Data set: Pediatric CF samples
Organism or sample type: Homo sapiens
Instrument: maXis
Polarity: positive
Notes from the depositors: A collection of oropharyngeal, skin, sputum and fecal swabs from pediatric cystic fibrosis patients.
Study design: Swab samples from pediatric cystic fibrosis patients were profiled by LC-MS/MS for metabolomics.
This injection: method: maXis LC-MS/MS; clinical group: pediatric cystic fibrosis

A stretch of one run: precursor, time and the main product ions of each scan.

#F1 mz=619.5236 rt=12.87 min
Product m/z & rel. int. (%) \\
79.059 & 5 \\
95.086 & 5 \\
111.080 & 3 \\
135.115 & 4 \\
157.098 & 3 \\
161.132 & 3 \\
175.148 & 3 \\
211.093 & 5 \\
235.164 & 3 \\
261.146 & 3 \\
275.169 & 4 \\
283.208 & 4 \\
299.192 & 6 \\
305.139 & 3 \\
307.113 & 3 \\
307.284 & 3 \\
309.120 & 3 \\
309.271 & 3 \\
310.282 & 6 \\
311.291 & 22 \\
312.293 & 5 \\
327.231 & 8 \\
337.092 & 3 \\
354.208 & 4 \\
378.753 & 3 \\
385.306 & 3 \\
388.242 & 3 \\
475.415 & 5 \\
495.352 & 3 \\
553.452 & 3 \\
574.417 & 4 \\
616.564 & 3 \\
617.351 & 4 \\
617.404 & 3 \\
617.513 & 68 \\
619.523 & 100 \\

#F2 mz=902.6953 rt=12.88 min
Product m/z & rel. int. (%) \\
99.044 & 16 \\
117.094 & 9 \\
151.114 & 8 \\
159.104 & 9 \\
183.080 & 9 \\
199.101 & 9 \\
226.950 & 8 \\
239.162 & 10 \\
279.235 & 11 \\
283.263 & 25 \\
284.266 & 12 \\
285.268 & 8 \\
293.199 & 8 \\
318.151 & 8 \\
327.233 & 8 \\
365.131 & 43 \\
407.372 & 8 \\
414.348 & 9 \\
423.355 & 11 \\
479.340 & 8 \\
491.365 & 8 \\
510.373 & 8 \\
513.400 & 10 \\
558.425 & 16 \\
589.511 & 9 \\
607.482 & 12 \\
609.516 & 8 \\
838.615 & 8 \\
869.666 & 8 \\
899.664 & 17 \\
899.725 & 34 \\
899.965 & 20 \\
900.679 & 8 \\
900.732 & 17 \\
900.780 & 16 \\
902.695 & 100 \\

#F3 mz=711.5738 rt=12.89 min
Product m/z & rel. int. (%) \\
107.082 & 5 \\
109.070 & 4 \\
131.069 & 4 \\
153.101 & 4 \\
283.260 & 5 \\
285.283 & 5 \\
293.135 & 4 \\
305.252 & 7 \\
359.208 & 4 \\
362.240 & 7 \\
365.134 & 21 \\
366.138 & 47 \\
367.141 & 17 \\
368.144 & 7 \\
395.218 & 4 \\
399.220 & 7 \\
401.177 & 5 \\
401.232 & 16 \\
403.266 & 5 \\
414.298 & 4 \\
427.264 & 4 \\
431.339 & 5 \\
438.332 & 5 \\
463.359 & 5 \\
495.273 & 7 \\
551.320 & 8 \\
584.465 & 4 \\
640.492 & 5 \\
642.460 & 5 \\
687.137 & 6 \\
707.448 & 5 \\
708.423 & 4 \\
708.501 & 4 \\
708.574 & 8 \\
709.561 & 15 \\
711.573 & 100 \\

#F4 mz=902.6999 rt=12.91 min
Product m/z & rel. int. (%) \\
115.078 & 11 \\
117.096 & 10 \\
118.095 & 13 \\
135.118 & 11 \\
163.146 & 9 \\
167.102 & 10 \\
180.148 & 11 \\
191.142 & 12 \\
211.168 & 9 \\
233.172 & 14 \\
244.165 & 13 \\
255.214 & 9 \\
262.151 & 11 \\
284.264 & 16 \\
285.263 & 16 \\
337.106 & 39 \\
338.110 & 13 \\
339.258 & 11 \\
365.136 & 38 \\
411.272 & 12 \\
422.895 & 10 \\
431.266 & 9 \\
585.475 & 13 \\
588.391 & 11 \\
589.468 & 10 \\
601.457 & 11 \\
612.422 & 9 \\
838.625 & 20 \\
898.682 & 11 \\
898.732 & 9 \\
899.686 & 19 \\
899.736 & 20 \\
899.777 & 24 \\
900.301 & 9 \\
900.689 & 11 \\
902.696 & 100 \\

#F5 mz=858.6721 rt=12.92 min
Product m/z & rel. int. (%) \\
107.085 & 17 \\
109.067 & 14 \\
144.078 & 14 \\
157.124 & 15 \\
161.016 & 13 \\
175.133 & 21 \\
201.160 & 14 \\
206.142 & 17 \\
234.112 & 14 \\
265.173 & 15 \\
268.227 & 14 \\
283.262 & 18 \\
283.339 & 13 \\
295.214 & 13 \\
365.140 & 13 \\
407.299 & 30 \\
422.323 & 13 \\
427.288 & 14 \\
505.340 & 16 \\
519.436 & 14 \\
523.368 & 16 \\
555.431 & 13 \\
557.407 & 17 \\
621.400 & 15 \\
679.449 & 15 \\
679.601 & 17 \\
696.605 & 18 \\
720.635 & 14 \\
764.545 & 15 \\
828.028 & 15 \\
853.584 & 16 \\
854.666 & 15 \\
855.645 & 30 \\
856.632 & 40 \\
856.669 & 29 \\
858.673 & 100 \\

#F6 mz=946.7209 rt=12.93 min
Product m/z & rel. int. (%) \\
131.084 & 12 \\
155.099 & 11 \\
165.089 & 17 \\
166.092 & 18 \\
201.158 & 11 \\
216.107 & 12 \\
229.115 & 12 \\
234.146 & 11 \\
247.137 & 15 \\
253.193 & 13 \\
283.259 & 36 \\
288.152 & 12 \\
365.128 & 16 \\
369.236 & 14 \\
404.310 & 12 \\
407.374 & 15 \\
477.280 & 15 \\
537.363 & 11 \\
556.393 & 11 \\
574.435 & 13 \\
607.451 & 32 \\
624.482 & 12 \\
633.405 & 18 \\
638.954 & 13 \\
653.879 & 12 \\
731.547 & 12 \\
796.970 & 12 \\
806.617 & 11 \\
875.757 & 11 \\
888.708 & 11 \\
942.714 & 18 \\
942.783 & 27 \\
943.660 & 15 \\
943.720 & 34 \\
944.705 & 31 \\
946.726 & 100 \\

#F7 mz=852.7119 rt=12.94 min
Product m/z & rel. int. (%) \\
121.098 & 4 \\
133.089 & 3 \\
177.111 & 3 \\
206.133 & 3 \\
215.181 & 4 \\
283.261 & 100 \\
284.265 & 22 \\
285.270 & 4 \\
327.197 & 3 \\
447.301 & 4 \\
493.838 & 3 \\
527.362 & 3 \\
557.409 & 3 \\
567.436 & 6 \\
581.436 & 4 \\
848.698 & 3 \\
849.656 & 5 \\
849.692 & 9 \\
850.702 & 7 \\
852.717 & 34 \\

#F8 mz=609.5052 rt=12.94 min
Product m/z & rel. int. (%) \\
99.082 & 4 \\
113.129 & 4 \\
125.097 & 4 \\
131.085 & 3 \\
151.145 & 3 \\
158.967 & 7 \\
163.110 & 4 \\
167.105 & 3 \\
192.138 & 5 \\
245.225 & 4 \\
255.232 & 8 \\
256.236 & 4 \\
263.254 & 5 \\
265.151 & 3 \\
267.159 & 7 \\
284.262 & 3 \\
295.112 & 3 \\
295.200 & 9 \\
296.199 & 3 \\
297.129 & 4 \\
307.258 & 18 \\
315.288 & 3 \\
325.209 & 46 \\
326.215 & 9 \\
327.228 & 31 \\
328.225 & 11 \\
337.099 & 9 \\
338.105 & 4 \\
365.129 & 4 \\
381.295 & 3 \\
393.350 & 3 \\
411.400 & 3 \\
606.496 & 3 \\
606.600 & 3 \\
607.484 & 19 \\
609.506 & 100 \\

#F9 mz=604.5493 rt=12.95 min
Product m/z & rel. int. (%) \\
97.103 & 3 \\
133.082 & 4 \\
223.100 & 3 \\
233.116 & 4 \\
255.231 & 100 \\
256.234 & 7 \\
256.313 & 3 \\
261.105 & 5 \\
283.241 & 3 \\
283.267 & 7 \\
290.183 & 3 \\
291.201 & 6 \\
295.196 & 5 \\
297.279 & 7 \\
302.985 & 3 \\
325.210 & 35 \\
326.093 & 3 \\
326.214 & 6 \\
327.229 & 34 \\
328.226 & 3 \\
347.245 & 3 \\
365.136 & 4 \\
366.142 & 5 \\
377.335 & 3 \\
505.343 & 6 \\
572.541 & 4 \\
601.491 & 4 \\
602.482 & 4 \\

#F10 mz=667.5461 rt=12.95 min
Product m/z & rel. int. (%) \\
90.976 & 4 \\
135.119 & 6 \\
141.092 & 5 \\
191.174 & 4 \\
200.951 & 5 \\
226.950 & 5 \\
233.072 & 4 \\
238.046 & 13 \\
239.158 & 4 \\
240.200 & 5 \\
243.105 & 4 \\
246.159 & 4 \\
249.180 & 5 \\
263.201 & 5 \\
271.080 & 9 \\
283.260 & 19 \\
285.267 & 5 \\
305.251 & 4 \\
309.272 & 11 \\
311.298 & 19 \\
325.196 & 10 \\
327.236 & 4 \\
337.102 & 4 \\
351.181 & 5 \\
365.134 & 9 \\
393.168 & 5 \\
485.372 & 4 \\
511.549 & 5 \\
601.468 & 4 \\
607.467 & 15 \\
608.472 & 7 \\
664.445 & 8 \\
664.558 & 14 \\
664.611 & 4 \\
665.561 & 15 \\
667.551 & 100 \\

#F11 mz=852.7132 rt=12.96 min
Product m/z & rel. int. (%) \\
127.147 & 3 \\
177.114 & 4 \\
271.259 & 3 \\
281.171 & 3 \\
283.263 & 100 \\
284.266 & 26 \\
315.284 & 4 \\
327.288 & 5 \\
565.428 & 5 \\
849.678 & 12 \\
849.756 & 3 \\
850.699 & 9 \\
852.715 & 44 \\

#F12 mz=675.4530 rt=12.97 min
Product m/z & rel. int. (%) \\
95.085 & 3 \\
309.278 & 7 \\
325.209 & 30 \\
326.215 & 7 \\
327.223 & 23 \\
328.224 & 4 \\
337.103 & 25 \\
361.241 & 6 \\
363.263 & 3 \\
365.091 & 4 \\
365.135 & 100 \\
366.141 & 4 \\
607.465 & 44 \\
608.468 & 24 \\
609.472 & 7 \\
673.489 & 4 \\
673.530 & 5 \\

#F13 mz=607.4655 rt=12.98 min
Product m/z & rel. int. (%) \\
133.102 & 3 \\
226.951 & 3 \\
235.133 & 4 \\
255.231 & 29 \\
256.235 & 6 \\
295.209 & 4 \\
325.210 & 74 \\
326.214 & 23 \\
327.225 & 100 \\
328.228 & 26 \\
329.228 & 5 \\
605.502 & 4 \\
607.466 & 50 \\

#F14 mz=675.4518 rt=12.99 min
Product m/z & rel. int. (%) \\
215.143 & 3 \\
243.095 & 5 \\
281.246 & 4 \\
283.267 & 4 \\
309.276 & 8 \\
325.208 & 30 \\
326.213 & 7 \\
327.224 & 28 \\
328.229 & 5 \\
337.103 & 41 \\
361.233 & 11 \\
365.134 & 100 \\
366.137 & 5 \\
389.260 & 3 \\
607.466 & 58 \\
608.474 & 29 \\
609.467 & 9 \\
673.495 & 3 \\
673.538 & 9 \\

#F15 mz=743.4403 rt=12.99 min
Product m/z & rel. int. (%) \\
97.103 & 4 \\
137.106 & 5 \\
185.134 & 4 \\
212.101 & 4 \\
218.199 & 4 \\
226.950 & 8 \\
241.246 & 4 \\
293.147 & 4 \\
307.263 & 11 \\
308.267 & 5 \\
319.219 & 4 \\
325.208 & 45 \\
326.213 & 9 \\
327.226 & 22 \\
335.216 & 10 \\
337.108 & 4 \\
395.393 & 4 \\
397.384 & 7 \\
403.241 & 4 \\
417.283 & 4 \\
443.222 & 4 \\
447.327 & 5 \\
455.330 & 5 \\
459.325 & 4 \\
461.336 & 5 \\
485.337 & 4 \\
491.366 & 4 \\
513.462 & 4 \\
535.423 & 3 \\
583.386 & 4 \\
607.465 & 100 \\
608.466 & 43 \\
609.477 & 9 \\
610.481 & 4 \\
740.595 & 12 \\
741.573 & 10 \\

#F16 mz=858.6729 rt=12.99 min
Product m/z & rel. int. (%) \\
97.103 & 7 \\
107.084 & 9 \\
117.096 & 9 \\
119.085 & 7 \\
170.116 & 9 \\
175.134 & 12 \\
186.127 & 7 \\
190.004 & 6 \\
199.119 & 6 \\
209.153 & 9 \\
215.179 & 6 \\
244.148 & 6 \\
283.261 & 9 \\
284.262 & 20 \\
295.899 & 6 \\
351.222 & 7 \\
363.287 & 6 \\
409.272 & 7 \\
437.341 & 6 \\
438.291 & 8 \\
457.328 & 6 \\
467.291 & 6 \\
467.316 & 6 \\
517.289 & 6 \\
531.475 & 6 \\
615.365 & 6 \\
721.608 & 9 \\
791.576 & 7 \\
854.622 & 6 \\
854.709 & 9 \\
855.584 & 9 \\
855.663 & 15 \\
856.044 & 7 \\
856.636 & 18 \\
856.703 & 9 \\
858.666 & 100 \\

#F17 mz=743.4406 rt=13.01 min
Product m/z & rel. int. (%) \\
54.938 & 5 \\
95.083 & 5 \\
99.081 & 4 \\
109.077 & 4 \\
117.093 & 4 \\
118.096 & 5 \\
119.089 & 5 \\
127.109 & 4 \\
131.088 & 4 \\
151.155 & 5 \\
153.019 & 4 \\
169.098 & 4 \\
171.115 & 4 \\
175.111 & 4 \\
187.148 & 5 \\
219.172 & 5 \\
307.263 & 14 \\
325.209 & 31 \\
327.227 & 33 \\
328.225 & 6 \\
345.231 & 5 \\
398.389 & 5 \\
403.238 & 8 \\
427.328 & 5 \\
429.252 & 5 \\
431.320 & 5 \\
457.277 & 4 \\
467.814 & 4 \\
485.343 & 5 \\
607.468 & 100 \\
608.468 & 56 \\
609.477 & 13 \\
721.486 & 4 \\
739.598 & 5 \\
741.534 & 5 \\
741.582 & 14 \\

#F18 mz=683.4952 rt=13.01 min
Product m/z & rel. int. (%) \\
115.075 & 7 \\
117.088 & 15 \\
175.133 & 9 \\
225.108 & 5 \\
233.175 & 12 \\
244.170 & 8 \\
281.179 & 7 \\
291.212 & 7 \\
331.722 & 6 \\
337.100 & 25 \\
338.108 & 42 \\
339.106 & 13 \\
365.134 & 100 \\
366.136 & 85 \\
367.140 & 30 \\
368.143 & 6 \\
381.370 & 7 \\
389.247 & 14 \\
390.245 & 6 \\
447.285 & 12 \\
448.293 & 10 \\
467.300 & 7 \\
505.341 & 8 \\
506.354 & 6 \\
563.367 & 9 \\
621.412 & 15 \\
622.419 & 7 \\
647.519 & 6 \\
662.609 & 13 \\
663.445 & 11 \\
663.596 & 8 \\
664.637 & 7 \\
679.453 & 5 \\
680.477 & 7 \\
680.573 & 15 \\
681.531 & 8 \\

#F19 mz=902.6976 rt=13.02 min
Product m/z & rel. int. (%) \\
109.102 & 3 \\
166.090 & 3 \\
249.112 & 3 \\
283.256 & 5 \\
284.257 & 4 \\
285.275 & 3 \\
306.252 & 3 \\
329.248 & 5 \\
337.105 & 100 \\
338.107 & 27 \\
339.114 & 5 \\
364.271 & 3 \\
365.135 & 8 \\
418.363 & 3 \\
509.383 & 3 \\
575.415 & 3 \\
585.484 & 22 \\
586.490 & 12 \\
587.485 & 6 \\
637.529 & 4 \\
838.634 & 8 \\
842.633 & 3 \\
898.745 & 8 \\
899.397 & 5 \\
899.672 & 8 \\
899.718 & 6 \\
899.781 & 3 \\
899.949 & 6 \\
900.286 & 3 \\
900.622 & 3 \\
900.694 & 6 \\
900.752 & 7 \\
902.701 & 47 \\

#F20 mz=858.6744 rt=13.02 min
Product m/z & rel. int. (%) \\
105.069 & 11 \\
112.081 & 6 \\
115.074 & 10 \\
116.089 & 6 \\
133.096 & 8 \\
147.114 & 9 \\
149.128 & 17 \\
157.123 & 9 \\
175.153 & 6 \\
182.103 & 6 \\
183.114 & 7 \\
195.098 & 7 \\
217.158 & 8 \\
226.953 & 7 \\
233.168 & 7 \\
249.197 & 6 \\
271.278 & 7 \\
284.258 & 10 \\
285.274 & 10 \\
286.271 & 7 \\
291.140 & 6 \\
341.286 & 6 \\
342.220 & 8 \\
371.232 & 6 \\
438.281 & 7 \\
447.301 & 6 \\
505.331 & 6 \\
525.369 & 6 \\
590.446 & 6 \\
607.453 & 7 \\
678.602 & 13 \\
707.390 & 6 \\
721.594 & 9 \\
855.626 & 7 \\
855.725 & 7 \\
858.668 & 100 \\

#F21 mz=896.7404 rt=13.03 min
Product m/z & rel. int. (%) \\
113.134 & 3 \\
133.085 & 5 \\
175.128 & 3 \\
177.110 & 4 \\
183.206 & 3 \\
271.257 & 4 \\
283.262 & 100 \\
284.265 & 18 \\
327.292 & 3 \\
337.106 & 50 \\
380.247 & 3 \\
415.345 & 4 \\
585.490 & 11 \\
586.478 & 3 \\
894.093 & 3 \\
894.693 & 4 \\
896.741 & 42 \\

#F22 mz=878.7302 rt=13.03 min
Product m/z & rel. int. (%) \\
85.098 & 6 \\
105.075 & 8 \\
125.060 & 8 \\
149.097 & 6 \\
161.115 & 8 \\
166.128 & 7 \\
177.112 & 11 \\
186.127 & 10 \\
195.149 & 6 \\
211.096 & 8 \\
213.163 & 8 \\
217.195 & 6 \\
273.185 & 8 \\
283.258 & 8 \\
309.279 & 100 \\
310.283 & 16 \\
311.292 & 16 \\
313.199 & 6 \\
313.276 & 8 \\
325.212 & 12 \\
337.097 & 10 \\
338.118 & 6 \\
353.305 & 10 \\
429.359 & 6 \\
492.311 & 6 \\
554.392 & 7 \\
583.457 & 6 \\
607.466 & 45 \\
608.474 & 14 \\
699.473 & 8 \\
743.429 & 9 \\
797.622 & 7 \\
809.531 & 6 \\
874.625 & 10 \\
875.726 & 9 \\
876.665 & 12 \\

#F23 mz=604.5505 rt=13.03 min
Product m/z & rel. int. (%) \\
108.087 & 3 \\
124.085 & 3 \\
215.172 & 4 \\
233.148 & 3 \\
241.209 & 3 \\
255.231 & 83 \\
256.239 & 3 \\
257.247 & 3 \\
261.108 & 6 \\
283.263 & 19 \\
291.194 & 10 \\
295.207 & 3 \\
325.211 & 100 \\
326.218 & 6 \\
327.229 & 96 \\
328.197 & 3 \\
328.230 & 16 \\
337.096 & 4 \\
345.244 & 6 \\
365.135 & 14 \\
366.150 & 3 \\
399.389 & 4 \\
601.474 & 7 \\
602.472 & 6 \\

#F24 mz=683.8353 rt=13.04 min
Product m/z & rel. int. (%) \\
87.046 & 11 \\
117.090 & 26 \\
157.125 & 12 \\
169.121 & 12 \\
175.129 & 14 \\
206.134 & 12 \\
215.147 & 10 \\
233.172 & 24 \\
234.176 & 14 \\
267.838 & 11 \\
293.222 & 12 \\
332.216 & 12 \\
337.102 & 45 \\
338.109 & 64 \\
339.105 & 13 \\
343.224 & 12 \\
365.133 & 100 \\
366.142 & 83 \\
367.140 & 25 \\
367.270 & 11 \\
368.138 & 10 \\
380.750 & 13 \\
389.256 & 11 \\
403.241 & 13 \\
409.258 & 14 \\
447.280 & 17 \\
448.302 & 19 \\
546.364 & 11 \\
563.384 & 16 \\
621.415 & 17 \\
662.854 & 10 \\
663.446 & 10 \\
664.447 & 11 \\
679.457 & 25 \\
680.478 & 10 \\
681.560 & 11 \\

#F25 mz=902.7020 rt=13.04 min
Product m/z & rel. int. (%) \\
81.069 & 5 \\
119.082 & 5 \\
159.116 & 7 \\
167.069 & 4 \\
177.112 & 7 \\
181.075 & 4 \\
210.114 & 4 \\
221.134 & 6 \\
228.126 & 4 \\
235.194 & 6 \\
247.095 & 6 \\
283.266 & 12 \\
284.268 & 10 \\
285.267 & 6 \\
287.268 & 5 \\
337.104 & 100 \\
338.107 & 29 \\
340.219 & 5 \\
365.135 & 14 \\
487.313 & 4 \\
505.295 & 4 \\
523.878 & 4 \\
525.346 & 5 \\
565.482 & 5 \\
584.496 & 4 \\
585.483 & 24 \\
586.489 & 23 \\
607.468 & 11 \\
838.642 & 15 \\
899.596 & 5 \\
899.689 & 13 \\
899.747 & 13 \\
900.643 & 11 \\
900.761 & 8 \\
901.062 & 8 \\
902.700 & 84 \\

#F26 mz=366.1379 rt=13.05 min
Product m/z & rel. int. (%) \\
105.032 & 84 \\
106.075 & 31 \\
123.094 & 34 \\
150.105 & 24 \\
157.095 & 22 \\
261.105 & 29 \\
266.128 & 27 \\
366.139 & 100 \\

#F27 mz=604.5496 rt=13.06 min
Product m/z & rel. int. (%) \\
120.984 & 3 \\
121.089 & 3 \\
145.097 & 3 \\
149.134 & 4 \\
161.025 & 3 \\
161.138 & 3 \\
191.184 & 4 \\
204.182 & 3 \\
255.231 & 100 \\
256.235 & 11 \\
259.241 & 4 \\
261.109 & 6 \\
264.154 & 3 \\
269.272 & 4 \\
283.258 & 13 \\
291.190 & 9 \\
309.276 & 6 \\
325.214 & 73 \\
326.218 & 7 \\
327.224 & 81 \\
328.232 & 9 \\
337.103 & 4 \\
345.232 & 5 \\
347.251 & 4 \\
365.133 & 20 \\
366.141 & 12 \\
426.307 & 3 \\
601.478 & 7 \\
602.473 & 8 \\
602.537 & 5 \\

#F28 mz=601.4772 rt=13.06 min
Product m/z & rel. int. (%) \\
89.061 & 9 \\
117.090 & 8 \\
134.983 & 5 \\
158.961 & 6 \\
226.947 & 6 \\
234.187 & 5 \\
245.217 & 5 \\
255.230 & 100 \\
257.185 & 6 \\
259.163 & 9 \\
261.107 & 18 \\
261.146 & 7 \\
265.257 & 7 \\
279.232 & 6 \\
283.263 & 11 \\
284.267 & 5 \\
287.214 & 5 \\
289.172 & 6 \\
290.203 & 8 \\
291.195 & 7 \\
307.257 & 12 \\
308.337 & 6 \\
310.292 & 6 \\
311.292 & 6 \\
315.229 & 9 \\
319.225 & 8 \\
320.165 & 8 \\
345.243 & 37 \\
346.244 & 5 \\
365.134 & 43 \\
366.134 & 18 \\
395.361 & 5 \\
397.376 & 5 \\
447.282 & 5 \\
581.453 & 6 \\
601.485 & 27 \\

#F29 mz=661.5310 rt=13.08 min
Product m/z & rel. int. (%) \\
95.089 & 3 \\
158.963 & 3 \\
187.107 & 2 \\
206.886 & 3 \\
233.174 & 3 \\
241.192 & 2 \\
255.230 & 5 \\
256.244 & 3 \\
265.106 & 2 \\
269.247 & 7 \\
283.263 & 54 \\
284.267 & 8 \\
304.206 & 2 \\
307.262 & 2 \\
309.280 & 6 \\
311.293 & 12 \\
312.295 & 3 \\
317.161 & 3 \\
317.199 & 2 \\
319.209 & 2 \\
337.097 & 5 \\
345.163 & 2 \\
345.211 & 3 \\
361.022 & 2 \\
364.258 & 2 \\
365.137 & 2 \\
375.249 & 6 \\
532.077 & 3 \\
551.325 & 5 \\
552.331 & 3 \\
607.386 & 4 \\
607.462 & 3 \\
615.431 & 2 \\
623.483 & 2 \\
659.523 & 6 \\
661.535 & 100 \\

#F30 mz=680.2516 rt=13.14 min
Product m/z & rel. int. (%) \\
337.103 & 46 \\
338.107 & 7 \\
365.134 & 100 \\
366.136 & 19 \\
367.138 & 3 \\

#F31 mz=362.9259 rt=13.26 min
Product m/z & rel. int. (%) \\
77.039 & 8 \\
90.978 & 14 \\
105.035 & 100 \\
106.043 & 7 \\
107.047 & 6 \\
158.966 & 13 \\
161.029 & 5 \\
162.101 & 10 \\
163.076 & 62 \\
164.080 & 11 \\
164.921 & 9 \\
174.101 & 10 \\
181.055 & 11 \\
221.888 & 7 \\
226.946 & 5 \\
241.110 & 6 \\
278.150 & 6 \\
305.184 & 6 \\
320.145 & 7 \\
344.161 & 7 \\

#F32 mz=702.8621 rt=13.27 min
Product m/z & rel. int. (%) \\
90.977 & 7 \\
158.962 & 17 \\
166.090 & 3 \\
197.102 & 4 \\
222.119 & 3 \\
226.950 & 100 \\
227.956 & 5 \\
228.964 & 4 \\
294.935 & 4 \\
307.262 & 5 \\
360.135 & 4 \\
362.926 & 29 \\
363.933 & 5 \\
365.134 & 38 \\
381.948 & 3 \\
430.907 & 9 \\
432.895 & 4 \\
433.921 & 4 \\
498.935 & 4 \\
505.327 & 4 \\
559.484 & 4 \\
585.459 & 3 \\
655.358 & 3 \\
658.484 & 5 \\

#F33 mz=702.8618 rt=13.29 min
Product m/z & rel. int. (%) \\
90.971 & 4 \\
111.113 & 4 \\
158.963 & 17 \\
163.112 & 5 \\
189.074 & 5 \\
226.951 & 100 \\
226.988 & 5 \\
227.993 & 6 \\
267.977 & 4 \\
283.172 & 5 \\
291.195 & 4 \\
294.871 & 3 \\
303.890 & 3 \\
305.063 & 3 \\
306.913 & 5 \\
309.190 & 4 \\
322.262 & 5 \\
339.238 & 4 \\
362.924 & 25 \\
363.938 & 6 \\
365.138 & 47 \\
384.159 & 3 \\
431.920 & 4 \\
459.281 & 5 \\
471.808 & 3 \\
494.824 & 5 \\
515.415 & 4 \\
517.093 & 3 \\
560.506 & 3 \\
562.503 & 4 \\
603.485 & 4 \\

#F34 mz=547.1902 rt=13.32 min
Product m/z & rel. int. (%) \\
165.097 & 3 \\
204.955 & 3 \\
233.080 & 12 \\
234.085 & 5 \\
337.103 & 100 \\
338.108 & 23 \\
339.103 & 4 \\

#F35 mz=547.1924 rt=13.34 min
Product m/z & rel. int. (%) \\
233.079 & 17 \\
337.104 & 100 \\
338.107 & 16 \\
365.135 & 4 \\

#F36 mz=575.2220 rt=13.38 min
Product m/z & rel. int. (%) \\
164.914 & 3 \\
220.935 & 4 \\
233.074 & 4 \\
261.110 & 30 \\
290.932 & 5 \\
300.915 & 4 \\
306.912 & 3 \\
313.020 & 3 \\
322.976 & 3 \\
326.896 & 3 \\
335.095 & 3 \\
337.104 & 100 \\
338.076 & 5 \\
338.107 & 14 \\
341.651 & 3 \\
342.818 & 4 \\
365.135 & 55 \\
366.136 & 12 \\
366.915 & 4 \\
367.133 & 5 \\
369.338 & 4 \\
371.035 & 4 \\
416.476 & 5 \\
450.865 & 4 \\
454.289 & 4 \\
470.746 & 4 \\
470.824 & 3 \\
510.768 & 3 \\
516.827 & 3 \\

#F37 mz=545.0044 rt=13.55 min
Product m/z & rel. int. (%) \\
85.012 & 3 \\
149.057 & 14 \\
156.894 & 4 \\
179.005 & 4 \\
182.977 & 6 \\
197.012 & 5 \\
214.917 & 4 \\
215.013 & 5 \\
222.995 & 4 \\
229.969 & 4 \\
233.082 & 16 \\
285.062 & 15 \\
337.103 & 100 \\
337.926 & 3 \\
338.109 & 15 \\
380.933 & 5 \\
383.098 & 4 \\
389.090 & 4 \\
399.072 & 15 \\
414.747 & 4 \\
417.086 & 10 \\
420.293 & 4 \\
447.461 & 6 \\
466.711 & 3 \\
491.042 & 4 \\
505.959 & 4 \\
523.963 & 4 \\

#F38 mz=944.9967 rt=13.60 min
Product m/z & rel. int. (%) \\
151.941 & 20 \\
243.097 & 13 \\
282.889 & 25 \\
416.090 & 18 \\
657.005 & 21 \\
700.731 & 14 \\
770.619 & 13 \\
788.418 & 15 \\
885.439 & 18 \\
944.993 & 100 \\

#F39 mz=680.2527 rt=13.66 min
Product m/z & rel. int. (%) \\
337.104 & 59 \\
338.105 & 6 \\
365.135 & 100 \\
366.135 & 26 \\

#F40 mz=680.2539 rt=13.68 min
Product m/z & rel. int. (%) \\
337.104 & 48 \\
338.109 & 10 \\
365.135 & 100 \\
366.138 & 28 \\
